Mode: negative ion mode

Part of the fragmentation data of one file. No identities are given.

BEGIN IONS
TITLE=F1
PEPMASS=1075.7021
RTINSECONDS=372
255.2332 62
452.2785 100
1075.7045 20
END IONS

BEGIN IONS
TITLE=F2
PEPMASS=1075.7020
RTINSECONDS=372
255.2330 64
452.2782 100
END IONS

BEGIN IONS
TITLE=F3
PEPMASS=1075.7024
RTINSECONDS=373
255.2332 44
452.2785 100
END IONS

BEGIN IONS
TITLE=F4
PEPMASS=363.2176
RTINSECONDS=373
319.2279 33
363.2180 100
END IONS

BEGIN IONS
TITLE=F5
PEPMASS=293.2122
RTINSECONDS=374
113.0972 4
293.2124 100
END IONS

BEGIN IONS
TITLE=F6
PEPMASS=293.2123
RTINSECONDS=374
293.2122 100
END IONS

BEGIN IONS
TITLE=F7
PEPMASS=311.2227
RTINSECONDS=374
293.2125 98
311.2228 100
END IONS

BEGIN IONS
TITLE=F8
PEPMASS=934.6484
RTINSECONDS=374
341.2198 28
497.3713 14
622.4190 100
END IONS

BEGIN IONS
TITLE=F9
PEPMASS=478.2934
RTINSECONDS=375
281.2487 100
478.2922 79
END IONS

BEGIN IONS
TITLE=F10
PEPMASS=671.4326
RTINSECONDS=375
96.9696 7
152.9959 58
255.2333 100
279.2331 28
391.2260 45
409.2361 17
415.2257 12
625.4276 42
END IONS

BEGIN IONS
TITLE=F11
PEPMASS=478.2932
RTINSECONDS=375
478.2933 100
END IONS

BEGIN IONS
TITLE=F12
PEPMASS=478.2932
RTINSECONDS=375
281.2487 100
478.2941 22
END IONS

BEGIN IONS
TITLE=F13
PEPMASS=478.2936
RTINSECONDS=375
281.2485 100
478.2930 62
END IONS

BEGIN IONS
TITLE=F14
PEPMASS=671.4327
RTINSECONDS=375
668.4245 100
669.4272 40
END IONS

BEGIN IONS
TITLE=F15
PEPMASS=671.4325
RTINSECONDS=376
96.9695 6
152.9959 56
255.2331 100
279.2330 29
391.2256 46
409.2363 17
415.2259 11
625.4274 17
END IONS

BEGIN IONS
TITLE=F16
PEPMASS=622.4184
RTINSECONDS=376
622.4185 100
END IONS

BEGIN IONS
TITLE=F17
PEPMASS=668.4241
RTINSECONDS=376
668.4241 100
END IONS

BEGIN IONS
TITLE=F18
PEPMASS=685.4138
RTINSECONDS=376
61.9880 100
622.4185 4
685.4149 24
END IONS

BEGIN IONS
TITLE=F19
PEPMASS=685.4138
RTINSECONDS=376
61.9880 100
622.4189 3
685.4147 26
END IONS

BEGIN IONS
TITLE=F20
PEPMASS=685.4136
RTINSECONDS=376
61.9881 100
END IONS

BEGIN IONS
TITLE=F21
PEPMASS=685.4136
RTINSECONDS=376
61.9881 100
END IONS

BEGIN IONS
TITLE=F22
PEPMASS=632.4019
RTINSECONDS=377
504.3446 14
632.4020 100
END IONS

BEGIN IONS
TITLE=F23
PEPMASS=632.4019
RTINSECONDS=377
59.0135 5
71.0137 4
89.0244 4
101.0245 3
112.9857 5
632.4026 100
END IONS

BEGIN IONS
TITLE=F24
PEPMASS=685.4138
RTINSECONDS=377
61.9880 100
622.4183 3
685.4148 30
END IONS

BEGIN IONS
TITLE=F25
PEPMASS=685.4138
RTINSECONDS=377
61.9881 100
622.4188 4
685.4147 30
END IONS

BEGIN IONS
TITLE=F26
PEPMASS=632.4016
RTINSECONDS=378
59.0135 7
71.0136 5
89.0243 5
101.0244 5
112.9855 3
113.0243 2
253.2536 4
632.4023 100
END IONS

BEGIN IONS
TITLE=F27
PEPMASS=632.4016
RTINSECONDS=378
59.0135 4
71.0137 4
89.0245 4
101.0245 4
112.9858 2
253.2538 3
632.4023 100
END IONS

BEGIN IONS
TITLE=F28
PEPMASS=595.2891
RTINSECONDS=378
595.2892 100
END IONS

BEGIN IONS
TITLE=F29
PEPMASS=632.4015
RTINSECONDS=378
59.0135 4
71.0136 4
89.0243 4
101.0244 4
253.2535 3
632.4023 100
END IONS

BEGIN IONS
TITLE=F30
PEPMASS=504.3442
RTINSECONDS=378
504.3442 100
END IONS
